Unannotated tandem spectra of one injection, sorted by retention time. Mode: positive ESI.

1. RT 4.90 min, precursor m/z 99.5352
- major [above 30% of base peak]: 55.934 / 56.965 / 97.007
- moderate [5-30%]: 44.979 / 53.939 / 57.934 / 58.953 / 62.990 / 72.937 / 74.977 / 77.988 / 86.994 / 90.949 / 92.986
- minor [below 5%]: 59.931

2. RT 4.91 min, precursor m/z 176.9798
- major [above 30% of base peak]: 56.965 / 91.054 / 97.007 / 115.055
- moderate [5-30%]: 53.039 / 72.937 / 74.932 / 84.959 / 92.900 / 103.054 / 105.045 / 107.973 / 108.959 / 110.998 / 117.071 / 126.968 / 128.921 / 128.963 / 138.991 / 146.932 / 152.024 / 174.985

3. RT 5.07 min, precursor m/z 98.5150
- major [above 30% of base peak]: 55.935 / 56.965 / 62.990
- moderate [5-30%]: 53.940 / 56.050 / 57.936 / 58.953 / 59.930 / 67.040 / 72.939 / 74.974 / 77.988 / 81.058 / 85.004 / 86.977 / 86.992 / 87.006 / 90.947 / 94.003 / 95.018 / 95.999 / 97.008

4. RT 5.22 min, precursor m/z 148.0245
- major [above 30% of base peak]: 56.049 / 56.965 / 64.927 / 70.065 / 97.007 / 99.091 / 100.948
- moderate [5-30%]: 45.033 / 58.065 / 62.930 / 84.068 / 88.076 / 91.054 / 98.951 / 99.003 / 100.094 / 108.957 / 116.966 / 123.015 / 123.963 / 126.969 / 144.935

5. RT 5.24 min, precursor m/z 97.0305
- major [above 30% of base peak]: 55.935 / 56.965 / 62.990 / 95.018
- moderate [5-30%]: 51.019 / 51.023 / 57.935 / 58.953 / 60.996 / 65.926 / 67.999 / 71.951 / 74.017 / 78.009 / 79.004 / 86.993 / 87.004 / 90.948 / 92.985 / 93.956 / 94.975
- minor [below 5%]: 59.998

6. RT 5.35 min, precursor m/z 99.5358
- major [above 30% of base peak]: 55.935 / 56.965 / 97.007
- moderate [5-30%]: 62.990 / 86.993 / 92.986 / 95.999
- minor [below 5%]: 59.931 / 74.975 / 79.018 / 88.023 / 90.947

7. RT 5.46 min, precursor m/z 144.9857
- major [above 30% of base peak]: 56.050 / 56.965 / 62.929 / 64.927 / 97.008
- moderate [5-30%]: 58.065 / 70.065 / 71.952 / 84.068 / 84.959 / 98.950 / 99.003 / 99.091 / 100.948 / 117.014 / 121.966 / 125.984 / 138.992
- minor [below 5%]: 45.034 / 88.076

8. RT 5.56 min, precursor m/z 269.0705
- major [above 30% of base peak]: 56.965 / 84.960 / 138.992 / 194.021
- moderate [5-30%]: 55.054 / 58.065 / 58.960 / 91.053 / 93.069 / 97.992 / 105.070 / 109.028 / 120.982 / 125.984 / 152.023 / 166.027 / 190.025 / 194.947 / 195.024 / 207.025 / 210.920 / 264.919

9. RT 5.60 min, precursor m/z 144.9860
- major [above 30% of base peak]: 56.965 / 62.929 / 64.927 / 97.008
- moderate [5-30%]: 56.049 / 70.065 / 71.952 / 84.959 / 98.950 / 99.003 / 99.092 / 100.949 / 121.967 / 123.963 / 125.984 / 138.992
- minor [below 5%]: 45.034 / 58.066 / 88.076 / 89.962 / 91.054 / 92.986

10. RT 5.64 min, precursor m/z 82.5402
- major [above 30% of base peak]: 56.965
- moderate [5-30%]: 55.934 / 58.997 / 71.952 / 78.008
- minor [below 5%]: 57.935 / 74.975

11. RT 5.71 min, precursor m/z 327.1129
- major [above 30% of base peak]: 138.991 / 194.021 / 209.045
- moderate [5-30%]: 56.964 / 59.048 / 84.959 / 97.991 / 105.069 / 138.031 / 149.014 / 158.928 / 163.029 / 166.026 / 194.949 / 195.025 / 196.028 / 210.050 / 250.947 / 258.934 / 264.927 / 274.911 / 276.945

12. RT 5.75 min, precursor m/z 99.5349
- major [above 30% of base peak]: 56.965 / 97.008
- moderate [5-30%]: 55.934 / 57.934 / 62.990 / 74.975 / 77.988 / 92.985
- minor [below 5%]: 95.999

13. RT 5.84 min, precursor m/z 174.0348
- major [above 30% of base peak]: 56.965 / 81.033 / 90.903 / 92.025 / 97.007 / 109.028 / 119.014 / 137.023 / 144.935 / 147.008 / 165.018
- moderate [5-30%]: 53.039 / 55.935 / 65.039 / 68.997 / 71.952 / 74.931 / 92.901 / 99.003 / 108.959 / 120.021 / 138.991

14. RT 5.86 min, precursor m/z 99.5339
- major [above 30% of base peak]: 55.934 / 56.965 / 62.990 / 97.008
- moderate [5-30%]: 63.998 / 71.951 / 74.977 / 86.993 / 90.948 / 92.986
- minor [below 5%]: 57.935 / 58.031 / 77.989

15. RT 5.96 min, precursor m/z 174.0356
- major [above 30% of base peak]: 56.965 / 74.931 / 90.903 / 97.007 / 99.004 / 138.992 / 144.935
- moderate [5-30%]: 53.039 / 71.952 / 84.960 / 91.054 / 92.900 / 108.958 / 110.996 / 122.019 / 125.961 / 125.983 / 126.924 / 126.969 / 146.932 / 146.973 / 152.022

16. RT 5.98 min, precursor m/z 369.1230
- major [above 30% of base peak]: 163.039
- moderate [5-30%]: 117.033 / 135.044 / 145.029 / 164.042

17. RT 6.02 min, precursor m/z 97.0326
- major [above 30% of base peak]: 55.934 / 56.965 / 95.020
- moderate [5-30%]: 51.023 / 57.935 / 59.996 / 62.990 / 65.926 / 74.976 / 79.008 / 90.948 / 92.984
- minor [below 5%]: 71.952 / 81.939

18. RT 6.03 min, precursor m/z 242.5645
- major [above 30% of base peak]: 56.965 / 84.959 / 138.992
- moderate [5-30%]: 55.054 / 57.070 / 67.054 / 79.055 / 81.070 / 89.038 / 91.054 / 92.986 / 98.976 / 102.970 / 105.070 / 107.973 / 120.982 / 134.998 / 152.023 / 153.007 / 155.982 / 194.947 / 237.100

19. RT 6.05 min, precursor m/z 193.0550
- major [above 30% of base peak]: 56.965 / 64.927 / 74.931 / 91.054 / 100.948 / 107.049 / 123.964 / 152.023
- moderate [5-30%]: 45.034 / 58.066 / 58.961 / 62.930 / 79.055 / 98.096 / 116.966 / 121.967 / 128.962 / 135.044 / 138.993 / 144.936 / 146.973 / 150.031

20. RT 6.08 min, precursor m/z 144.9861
- major [above 30% of base peak]: 56.965 / 62.929 / 64.927 / 97.007
- moderate [5-30%]: 56.050 / 70.065 / 71.952 / 84.960 / 98.950 / 99.003 / 99.092 / 100.948 / 121.966 / 125.983 / 138.991
- minor [below 5%]: 58.065 / 120.981

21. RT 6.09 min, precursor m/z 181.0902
- major [above 30% of base peak]: 56.965 / 91.054 / 108.958 / 115.055 / 126.969 / 174.985
- moderate [5-30%]: 53.039 / 56.942 / 62.930 / 65.039 / 72.937 / 79.055 / 90.947 / 92.059 / 97.008 / 101.951 / 110.997 / 116.059 / 131.975 / 136.952 / 138.992 / 176.981

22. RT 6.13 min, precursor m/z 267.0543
- major [above 30% of base peak]: 56.965 / 84.959 / 91.054 / 105.070 / 119.085 / 138.992 / 153.008 / 194.021
- moderate [5-30%]: 55.055 / 59.050 / 67.054 / 93.071 / 97.992 / 98.975 / 107.086 / 110.997 / 120.980 / 129.069 / 131.087 / 134.997 / 165.008 / 194.949

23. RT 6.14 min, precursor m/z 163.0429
- major [above 30% of base peak]: 56.965 / 97.008 / 138.992
- moderate [5-30%]: 71.952 / 76.928 / 77.039 / 79.054 / 84.959 / 89.039 / 91.055 / 92.985 / 102.970 / 105.045 / 107.973 / 114.971 / 115.055 / 116.966 / 120.981 / 121.030 / 125.983 / 126.969 / 140.028

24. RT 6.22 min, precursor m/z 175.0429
- major [above 30% of base peak]: 56.965 / 74.931 / 90.903 / 91.054 / 97.008 / 99.003 / 121.029 / 144.935 / 149.024
- moderate [5-30%]: 55.935 / 65.039 / 71.952 / 76.928 / 84.959 / 92.901 / 108.959 / 122.019 / 128.964 / 130.010 / 138.992 / 146.933 / 152.022

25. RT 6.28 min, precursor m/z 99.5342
- major [above 30% of base peak]: 56.965
- moderate [5-30%]: 55.935 / 62.990 / 72.936 / 74.975 / 92.984 / 97.008
- minor [below 5%]: 57.934 / 62.931 / 88.022 / 90.947

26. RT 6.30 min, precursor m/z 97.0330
- major [above 30% of base peak]: 55.935 / 56.965 / 95.019
- moderate [5-30%]: 53.939 / 57.935 / 59.998 / 62.991 / 67.925 / 71.953 / 72.935 / 77.010 / 86.994 / 89.964 / 90.947
- minor [below 5%]: 51.023 / 68.999 / 78.011 / 81.961 / 93.958

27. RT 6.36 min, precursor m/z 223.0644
- major [above 30% of base peak]: 78.046 / 105.034 / 106.041 / 107.049 / 133.028 / 134.036 / 138.991 / 150.031 / 162.031 / 179.034 / 207.030
- moderate [5-30%]: 56.965 / 77.038 / 84.959 / 123.044 / 135.043 / 161.023 / 163.035 / 165.018 / 190.026 / 193.014 / 194.021

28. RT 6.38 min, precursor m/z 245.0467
- major [above 30% of base peak]: 56.965 / 84.959 / 105.070 / 138.992
- moderate [5-30%]: 55.055 / 67.054 / 71.951 / 81.071 / 82.981 / 91.054 / 92.985 / 93.070 / 95.086 / 98.976 / 102.970 / 119.085 / 120.981 / 134.997 / 151.027 / 152.024 / 153.008 / 162.008

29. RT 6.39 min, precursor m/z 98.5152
- major [above 30% of base peak]: 55.934 / 56.965
- moderate [5-30%]: 57.935 / 58.963 / 62.990 / 71.950 / 72.937 / 73.938 / 81.939 / 90.947 / 92.987 / 96.043 / 97.008
- minor [below 5%]: 51.940 / 95.953

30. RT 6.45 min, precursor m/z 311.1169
- major [above 30% of base peak]: 194.021
- moderate [5-30%]: 59.050 / 138.991 / 166.027 / 195.024 / 209.045
- minor [below 5%]: 138.031 / 210.048

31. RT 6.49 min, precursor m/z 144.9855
- major [above 30% of base peak]: 56.965 / 62.929 / 64.927 / 97.008 / 98.950
- moderate [5-30%]: 56.050 / 70.065 / 71.952 / 84.959 / 99.003 / 99.091 / 100.948 / 121.966 / 125.983 / 138.991
- minor [below 5%]: 88.075 / 107.972

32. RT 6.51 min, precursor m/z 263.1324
- major [above 30% of base peak]: 56.965 / 84.959 / 91.053 / 98.976 / 105.071 / 119.085 / 138.991 / 153.006
- moderate [5-30%]: 55.055 / 57.070 / 81.070 / 93.069 / 107.085 / 116.986 / 117.070 / 131.085 / 134.013 / 137.025 / 145.102 / 152.024 / 179.025 / 194.020

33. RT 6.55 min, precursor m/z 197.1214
- major [above 30% of base peak]: 91.054 / 105.070
- moderate [5-30%]: 53.039 / 55.054 / 56.965 / 65.039 / 67.054 / 77.039 / 79.054 / 81.070 / 92.058 / 93.070 / 95.049 / 97.008 / 103.054 / 106.074 / 107.086 / 115.054 / 117.070 / 118.077 / 119.085 / 133.101

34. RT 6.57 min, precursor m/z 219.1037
- major [above 30% of base peak]: 56.965 / 91.054 / 105.070 / 138.992
- moderate [5-30%]: 55.054 / 67.054 / 79.054 / 81.070 / 84.960 / 93.070 / 95.087 / 107.085 / 108.959 / 110.997 / 115.054 / 119.086 / 120.981 / 129.070 / 131.085 / 133.099 / 152.023 / 153.009

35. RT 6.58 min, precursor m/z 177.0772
- major [above 30% of base peak]: 56.965 / 91.054 / 105.070
- moderate [5-30%]: 53.039 / 65.039 / 67.055 / 74.931 / 79.055 / 92.985 / 93.070 / 97.007 / 103.054 / 107.085 / 110.997 / 115.055 / 117.070 / 119.085 / 133.101 / 174.986
- minor [below 5%]: 95.049 / 105.045 / 146.932

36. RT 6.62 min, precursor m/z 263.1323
- major [above 30% of base peak]: 56.965 / 79.054 / 81.069 / 84.960 / 91.054 / 95.085 / 105.070 / 107.085 / 119.086 / 138.991 / 152.022 / 153.007 / 165.007
- moderate [5-30%]: 55.054 / 67.054 / 93.070 / 128.061 / 133.101 / 134.012 / 134.997 / 145.100 / 146.997

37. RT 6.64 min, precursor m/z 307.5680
- major [above 30% of base peak]: 56.965 / 89.038 / 91.054 / 95.086 / 98.975 / 105.070 / 107.086 / 109.100 / 110.975 / 117.033 / 119.085 / 121.102 / 128.986 / 133.101 / 134.995 / 135.044 / 145.101 / 146.997 / 153.008 / 161.133 / 163.039 / 165.007

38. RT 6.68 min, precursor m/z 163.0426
- major [above 30% of base peak]: 45.034 / 56.965 / 89.039 / 91.055 / 97.007 / 116.966 / 125.984 / 138.991
- moderate [5-30%]: 53.039 / 63.023 / 71.952 / 74.931 / 74.976 / 79.054 / 84.959 / 92.985 / 103.054 / 106.064 / 114.970 / 115.055 / 138.035 / 140.029

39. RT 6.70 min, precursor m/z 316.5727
- major [above 30% of base peak]: 89.039 / 117.033 / 121.028 / 135.044 / 138.991 / 161.012 / 163.039 / 255.018 / 273.030
- moderate [5-30%]: 56.965 / 79.055 / 84.960 / 91.054 / 93.070 / 105.070 / 107.085 / 119.085 / 131.085 / 145.027 / 155.085 / 161.060 / 179.022

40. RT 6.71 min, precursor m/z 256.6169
- major [above 30% of base peak]: 55.054 / 56.965 / 79.055 / 84.960 / 91.055 / 93.069 / 98.975 / 105.070 / 117.069 / 119.086 / 121.101 / 138.991 / 153.007 / 194.948
- moderate [5-30%]: 95.085 / 107.085 / 110.976 / 120.981 / 152.023 / 158.927 / 174.985 / 198.000

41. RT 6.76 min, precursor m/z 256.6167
- major [above 30% of base peak]: 56.965 / 84.960 / 91.054 / 105.071 / 119.086 / 133.101 / 138.992 / 151.039 / 152.046 / 167.070 / 194.949
- moderate [5-30%]: 79.055 / 81.070 / 93.069 / 98.975 / 107.086 / 110.997 / 131.085 / 134.997 / 145.101 / 152.023 / 165.007

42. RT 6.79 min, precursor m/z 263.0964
- major [above 30% of base peak]: 55.055 / 56.965 / 79.054 / 81.069 / 84.959 / 91.055 / 93.070 / 98.976 / 105.070 / 107.086 / 110.975 / 121.101 / 123.044 / 134.997 / 138.991 / 153.006 / 165.007 / 174.008 / 179.033
- moderate [5-30%]: 119.085 / 133.101 / 145.100

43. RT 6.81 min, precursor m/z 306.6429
- major [above 30% of base peak]: 56.965 / 93.070 / 98.975 / 105.070 / 110.976 / 119.085 / 128.986 / 133.101 / 134.997 / 146.997 / 153.007 / 165.007
- moderate [5-30%]: 81.070 / 91.054 / 95.086 / 107.085 / 116.986 / 121.101 / 131.085 / 138.991 / 145.101 / 161.134

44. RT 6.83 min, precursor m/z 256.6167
- major [above 30% of base peak]: 56.965 / 151.039 / 152.047 / 167.071
- moderate [5-30%]: 45.033 / 55.055 / 67.055 / 79.054 / 81.070 / 84.960 / 91.054 / 93.070 / 95.085 / 105.070 / 107.085 / 108.020 / 120.981 / 134.997 / 138.991 / 143.085 / 153.007 / 194.949

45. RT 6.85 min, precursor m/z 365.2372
- major [above 30% of base peak]: 81.070 / 93.070 / 95.085 / 105.070 / 107.085 / 111.080 / 119.085 / 121.101 / 133.101 / 145.101 / 147.117 / 157.101 / 159.117
- moderate [5-30%]: 91.054 / 131.086 / 143.086 / 151.112 / 155.086 / 161.132 / 169.101 / 171.116 / 197.132

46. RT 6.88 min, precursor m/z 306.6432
- major [above 30% of base peak]: 56.965 / 67.054 / 79.054 / 81.070 / 93.069 / 95.086 / 98.975 / 105.070 / 107.085 / 110.975 / 119.085 / 128.986 / 133.101 / 134.997 / 138.991 / 145.101 / 146.997 / 153.007 / 157.101 / 159.116 / 163.038 / 165.007

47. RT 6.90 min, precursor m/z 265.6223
- major [above 30% of base peak]: 56.965 / 79.054 / 81.071 / 91.054 / 93.069 / 95.086 / 98.975 / 105.070 / 107.086 / 117.070 / 119.085 / 131.085 / 134.997 / 138.991 / 145.101 / 146.997 / 153.007 / 165.006
- moderate [5-30%]: 67.054 / 84.960 / 121.101 / 133.101

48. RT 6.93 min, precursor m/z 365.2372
- major [above 30% of base peak]: 91.054 / 93.070 / 95.085 / 105.070 / 107.086 / 111.080 / 119.085 / 121.101 / 133.101 / 145.101 / 151.112 / 159.117
- moderate [5-30%]: 79.054 / 81.069 / 109.101 / 131.086 / 143.085 / 147.118 / 157.101 / 171.118 / 183.117 / 185.132

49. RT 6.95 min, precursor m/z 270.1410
- major [above 30% of base peak]: 56.965 / 79.054 / 81.070 / 91.054 / 93.070 / 98.975 / 105.070 / 119.085 / 134.996 / 138.991 / 145.101 / 153.007
- moderate [5-30%]: 67.054 / 95.085 / 107.086 / 110.975 / 116.985 / 121.101 / 131.086 / 133.101 / 152.022 / 165.007

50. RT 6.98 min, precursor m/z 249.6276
- major [above 30% of base peak]: 56.965 / 91.054 / 93.069 / 98.975 / 105.070 / 138.992
- moderate [5-30%]: 55.054 / 67.053 / 79.054 / 84.960 / 95.085 / 97.991 / 107.085 / 115.053 / 117.069 / 119.085 / 131.085 / 134.013 / 134.997 / 152.024 / 153.007 / 165.007

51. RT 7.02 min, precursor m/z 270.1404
- major [above 30% of base peak]: 55.055 / 56.965 / 79.054 / 81.070 / 84.960 / 91.055 / 93.070 / 98.976 / 105.070 / 107.085 / 117.070 / 119.086 / 121.101 / 131.086 / 133.102 / 134.997 / 138.992 / 143.086 / 145.100 / 153.007 / 157.101 / 165.006

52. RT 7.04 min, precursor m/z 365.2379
- major [above 30% of base peak]: 81.070 / 91.054 / 93.070 / 95.085 / 105.070 / 107.086 / 109.100 / 111.080 / 117.070 / 119.086 / 121.101 / 131.086 / 133.101 / 143.086 / 145.101 / 147.117 / 157.101 / 159.117 / 169.101 / 171.116 / 173.132 / 185.133

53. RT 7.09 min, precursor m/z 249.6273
- major [above 30% of base peak]: 56.965 / 91.054 / 93.070 / 105.070 / 121.028
- moderate [5-30%]: 55.055 / 79.055 / 81.070 / 95.085 / 98.975 / 107.085 / 119.086 / 132.058 / 133.102 / 134.996 / 135.045 / 143.086 / 153.007 / 163.041 / 175.076 / 206.057 / 234.051

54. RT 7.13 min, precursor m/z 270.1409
- major [above 30% of base peak]: 56.965 / 91.054 / 93.070 / 105.070 / 119.086 / 153.007
- moderate [5-30%]: 79.055 / 81.070 / 95.085 / 98.975 / 107.086 / 117.070 / 121.101 / 131.085 / 133.100 / 134.997 / 143.086 / 145.101 / 152.023 / 157.101 / 159.118 / 165.007

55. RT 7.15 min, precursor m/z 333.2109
- major [above 30% of base peak]: 56.965 / 67.054 / 81.070 / 91.054 / 93.070 / 95.086 / 98.975 / 105.070 / 107.086 / 119.085 / 121.101 / 131.086 / 133.102 / 143.085 / 145.101 / 147.116 / 153.007 / 153.019 / 157.101 / 159.117 / 165.007 / 301.033

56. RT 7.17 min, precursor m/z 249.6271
- major [above 30% of base peak]: 56.965 / 105.070
- moderate [5-30%]: 55.054 / 67.054 / 79.054 / 81.070 / 91.054 / 93.070 / 95.085 / 98.975 / 107.049 / 107.085 / 119.086 / 121.028 / 121.101 / 131.085 / 133.101 / 134.995 / 142.077 / 143.085 / 145.101 / 165.007

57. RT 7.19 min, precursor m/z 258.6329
- major [above 30% of base peak]: 56.965 / 81.070 / 91.054 / 93.070 / 95.085 / 98.975 / 105.070 / 119.085 / 134.996 / 146.996 / 153.007 / 165.007
- moderate [5-30%]: 55.054 / 67.054 / 79.054 / 107.085 / 110.975 / 131.085 / 133.102 / 138.992 / 143.085 / 145.100

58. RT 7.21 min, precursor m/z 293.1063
- major [above 30% of base peak]: 194.021
- moderate [5-30%]: 138.031 / 166.026 / 195.025 / 209.045

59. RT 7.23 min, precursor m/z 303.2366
- major [above 30% of base peak]: 55.055 / 56.965 / 79.054 / 81.070 / 91.055 / 93.069 / 95.086 / 105.069 / 107.086 / 117.070 / 119.085 / 131.085 / 133.101 / 143.085 / 145.102 / 153.006 / 163.039 / 183.116 / 286.000
- moderate [5-30%]: 67.054 / 121.102 / 165.007

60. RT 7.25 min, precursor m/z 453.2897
- major [above 30% of base peak]: 118.086 / 131.118 / 159.113 / 163.038 / 209.044
- moderate [5-30%]: 93.069 / 95.085 / 105.072 / 107.086 / 109.102 / 119.086 / 121.101 / 131.086 / 133.102 / 145.101 / 147.117 / 161.134 / 173.133 / 175.149 / 194.023 / 285.998 / 377.162

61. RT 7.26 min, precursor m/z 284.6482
- major [above 30% of base peak]: 55.054 / 56.965 / 67.054 / 81.070 / 91.054 / 93.070 / 95.085 / 98.975 / 105.070 / 107.086 / 117.069 / 119.085 / 121.102 / 131.086 / 133.101 / 134.997 / 145.101 / 153.006 / 159.116
- moderate [5-30%]: 147.117 / 161.132 / 165.008

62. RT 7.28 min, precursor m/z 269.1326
- major [above 30% of base peak]: 56.965 / 79.053 / 81.070 / 91.054 / 93.070 / 98.975 / 105.069 / 107.086 / 119.086 / 131.086 / 134.997 / 145.101 / 153.008
- moderate [5-30%]: 55.054 / 67.054 / 95.086 / 110.975 / 117.070 / 121.101 / 146.997 / 152.024 / 165.007

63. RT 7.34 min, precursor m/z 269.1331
- major [above 30% of base peak]: 56.965 / 67.054 / 81.071 / 91.054 / 93.070 / 95.086 / 105.070 / 107.086 / 109.101 / 117.071 / 119.085 / 131.086 / 133.100 / 138.991 / 145.102 / 153.007
- moderate [5-30%]: 55.054 / 84.959 / 121.101 / 134.996 / 152.023 / 159.117

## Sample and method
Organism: Psiadia dentata
Method: MS/MS collision energy 40 eV, positive mode
Material: leaves
Project: LC-MS/MS analysis of Psiadia dentata from Reunion Island
Accession: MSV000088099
